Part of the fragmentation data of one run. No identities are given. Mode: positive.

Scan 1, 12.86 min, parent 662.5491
218.085 8
236.065 5
336.171 82
337.145 8
338.182 6
354.149 10
434.266 7
449.230 22
450.266 7
462.243 10
495.260 13
548.271 6
549.260 100
550.253 19
551.265 22
576.218 10
604.552 7
607.088 6
607.346 11
625.310 7
626.369 5
627.275 4
642.373 12
643.371 14
644.297 14
644.495 6
645.299 12
646.496 8

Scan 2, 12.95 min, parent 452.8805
172.182 6
184.226 5
309.114 8
312.367 100
313.329 20
325.100 8
411.217 12
413.219 5
432.089 3
436.181 4

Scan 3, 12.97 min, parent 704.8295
210.088 3
232.133 15
350.160 24
351.236 7
364.183 100
365.199 25
382.174 10
383.185 3
477.273 37
478.329 7
577.307 25
578.243 10
591.283 100
592.289 28
593.246 5
647.417 4
667.394 5
685.490 4
686.434 4
687.348 5

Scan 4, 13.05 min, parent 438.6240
202.066 3
214.034 29
240.084 11
270.109 7
282.134 7
298.125 3
308.184 3
420.253 100
421.254 33
422.259 6

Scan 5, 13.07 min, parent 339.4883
149.141 3
153.075 3
157.105 6
163.133 4
167.080 4
171.112 6
177.165 5
185.096 5
195.205 4
199.108 7
209.161 3
213.110 6
219.127 4
227.062 10
233.183 3
241.254 10
251.236 6
254.778 4
255.172 10
256.013 3
265.244 3
269.167 7
283.244 7
297.164 4
303.305 37
304.263 9
321.257 100
322.316 14

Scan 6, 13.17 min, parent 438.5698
202.076 5
214.030 29
215.023 4
228.053 4
240.061 10
241.068 3
270.155 6
282.145 7
298.127 3
308.105 4
324.255 5
403.272 3
409.338 7
420.250 100
421.250 40
422.312 6

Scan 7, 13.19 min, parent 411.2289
173.065 14
175.148 5
191.021 19
213.019 6
215.056 9
231.059 3
267.087 4
269.145 7
309.224 4
325.235 4
341.066 3
391.302 4
393.293 100
394.286 21

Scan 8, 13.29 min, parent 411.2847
129.063 4
171.157 5
173.073 6
175.143 3
187.228 4
191.061 16
199.939 4
213.158 9
215.121 5
229.085 4
231.103 5
241.130 6
267.119 10
269.108 6
279.159 4
284.146 4
285.192 6
295.142 5
323.213 5
325.125 6
327.229 6
365.317 7
375.243 4
381.293 6
391.242 13
392.335 10
393.314 100
394.305 17

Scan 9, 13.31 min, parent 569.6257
243.272 9
247.106 11
274.139 17
285.116 12
287.135 100
288.080 15
296.337 10
342.101 11
375.260 11
380.241 9
472.387 10
491.233 32
508.256 9
524.233 11
525.398 12
533.464 14
535.552 10
538.929 9
550.340 52
550.496 15
551.307 27
551.522 26
552.205 25
552.439 15
553.367 92
554.116 10
557.053 9
560.772 9

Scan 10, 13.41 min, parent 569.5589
261.042 11
286.256 14
287.088 57
294.301 11
296.287 10
301.202 16
327.189 11
341.194 13
371.181 10
383.305 11
388.288 19
388.751 18
401.111 10
440.403 12
450.378 12
491.254 20
503.188 14
510.272 21
511.024 14
513.428 11
524.258 10
533.221 11
534.376 18
535.320 11
550.399 100
551.416 60
552.393 89
553.227 50

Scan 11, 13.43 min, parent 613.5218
255.141 45
267.201 18
271.091 21
305.227 33
307.283 77
308.164 16
313.185 90
314.130 27
314.340 14
331.102 100
332.123 16
333.165 30
335.169 19
414.961 15
456.334 16
525.447 22
535.292 71
542.399 15
555.362 53
569.363 19
576.331 24
577.194 29
593.368 17
594.367 44
595.320 55
596.358 61
597.375 48
611.336 22

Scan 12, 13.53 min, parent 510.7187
169.012 15
180.056 13
198.068 11
199.019 13
227.238 12
231.160 14
250.230 51
251.293 11
256.287 11
276.284 23
278.203 13
283.167 18
327.110 15
374.245 100
375.235 17
448.299 27
449.085 11
449.398 11
450.310 17
464.384 21
465.360 14
468.181 16
478.356 12
481.291 11
491.992 15
492.402 75
493.195 25
494.279 14

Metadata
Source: Fungi
Mass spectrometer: amaZon X
Preparation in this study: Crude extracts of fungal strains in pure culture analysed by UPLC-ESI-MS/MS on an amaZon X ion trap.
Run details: method: UPLC-ESI-MS/MS, amaZon X; material: crude extract of pure fungal culture; setting: root endosphere isolate
Study: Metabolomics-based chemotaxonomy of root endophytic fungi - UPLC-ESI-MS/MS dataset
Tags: Endophytes, Fungi
